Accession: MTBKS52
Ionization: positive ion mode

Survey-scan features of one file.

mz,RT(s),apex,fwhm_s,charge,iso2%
655.198,294,2.7e2,4,1,12
347.084,295,7.6e1,4,-,-
515.169,297,8.6e1,3,-,-
141.963,298,9.7e1,7,-,-
182.197,299,8.0e1,4,-,-
639.203,302,6.6e2,3,1,8
609.193,303,5.8e1,2,-,-
577.166,305,3.3e2,3,1,-
625.188,307,2.2e2,3,-,-
742.231,307,7.9e1,4,1,-
741.217,307,1.7e2,4,1,20
801.238,308,8.5e1,3,1,-
771.227,309,2.4e2,4,1,-
859.204,315,2.4e2,4,1,14
495.153,317,2.9e2,3,-,-
493.135,318,3.5e3,4,1,-
985.276,318,7.1e2,3,1,-
986.273,318,3.1e2,3,-,-
1038.182,318,1.1e2,3,-,-
492.135,318,8.7e1,4,-,-
588.093,318,6.7e1,5,-,-
592.067,318,5.9e1,4,-,-
463.134,319,2.0e2,4,-,-
214.189,320,1.3e2,4,-,-
831.246,330,1.2e2,3,1,-
493.146,330,2.8e2,4,1,-
689.219,331,3.8e2,4,1,14
719.231,331,2.2e2,4,1,15
515.164,331,8.4e1,4,-,-
745.217,331,6.3e1,4,1,-
128.956,334,4.7e1,31,-,-
659.212,337,7.7e1,4,-,-
801.237,339,2.1e2,3,1,-
689.218,342,3.9e2,4,1,12
111.023,342,5.6e1,29,-,-
411.049,346,4.5e2,4,-,-
579.141,348,6.0e1,8,-,-
579.152,348,5.5e1,6,-,-
557.178,350,6.2e1,4,-,-
699.206,363,4.6e1,3,-,-
158.968,363,6.9e1,65,-,-
689.228,367,8.1e1,6,-,-
128.960,373,5.3e1,7,-,-
130.971,377,4.6e1,21,-,-
430.138,377,4.5e1,5,-,-
761.243,383,2.9e2,4,1,-
796.280,383,5.8e1,3,-,-
557.171,384,9.9e1,3,1,-
155.001,395,4.5e1,4,-,-
128.957,396,5.9e1,76,-,-
141.965,413,1.3e2,147,-,-
113.970,416,8.1e1,198,-,-
130.972,418,4.9e1,35,-,-
331.090,423,5.1e2,5,1,-
332.094,423,1.0e2,3,-,-
528.170,425,4.9e1,6,-,-
364.147,427,1.7e2,4,-,-
351.228,427,1.7e2,6,1,-
275.210,428,3.9e2,5,1,-
293.222,428,2.7e2,4,-,-
710.385,428,1.9e2,3,1,-
195.145,428,1.1e2,3,-,-
266.073,429,5.5e1,4,-,-
527.162,436,1.2e2,3,-,-
128.959,449,5.1e1,31,-,-
158.969,451,8.0e1,30,-,-
295.237,453,2.6e2,5,1,-
714.415,453,1.6e2,4,1,28
307.099,453,7.1e1,6,-,-
266.072,453,7.0e1,6,-,-
385.180,453,6.3e1,10,-,-
277.227,453,1.5e2,4,1,-
353.244,453,1.3e2,4,-,-
717.422,453,4.8e1,4,-,-
195.146,454,1.5e2,9,-,-
197.161,459,9.0e1,6,-,-
179.149,459,2.6e2,7,-,-
161.138,459,2.0e2,5,-,-
482.244,459,1.4e2,3,1,-
269.094,459,9.1e1,9,-,-
279.105,459,7.5e1,5,-,-
599.337,459,7.0e1,4,1,-
271.095,459,5.5e1,7,-,-
197.157,464,4.6e1,5,-,-
113.969,472,7.0e1,13,-,-
549.315,474,1.0e2,5,1,-
155.005,480,4.5e1,9,-,-
130.974,482,4.8e1,19,-,-
141.966,484,1.3e2,174,-,-
113.970,504,7.4e1,37,-,-
158.969,512,8.4e1,15,-,-
158.968,513,8.0e1,22,-,-
128.958,521,4.8e1,46,-,-
158.966,535,6.4e1,5,-,-
158.969,538,7.9e1,22,-,-
418.235,541,9.6e1,18,-,-
387.192,542,3.4e2,18,1,-
474.260,542,4.8e1,3,-,-
105.075,542,4.7e1,13,-,-
409.170,542,5.1e1,8,-,-
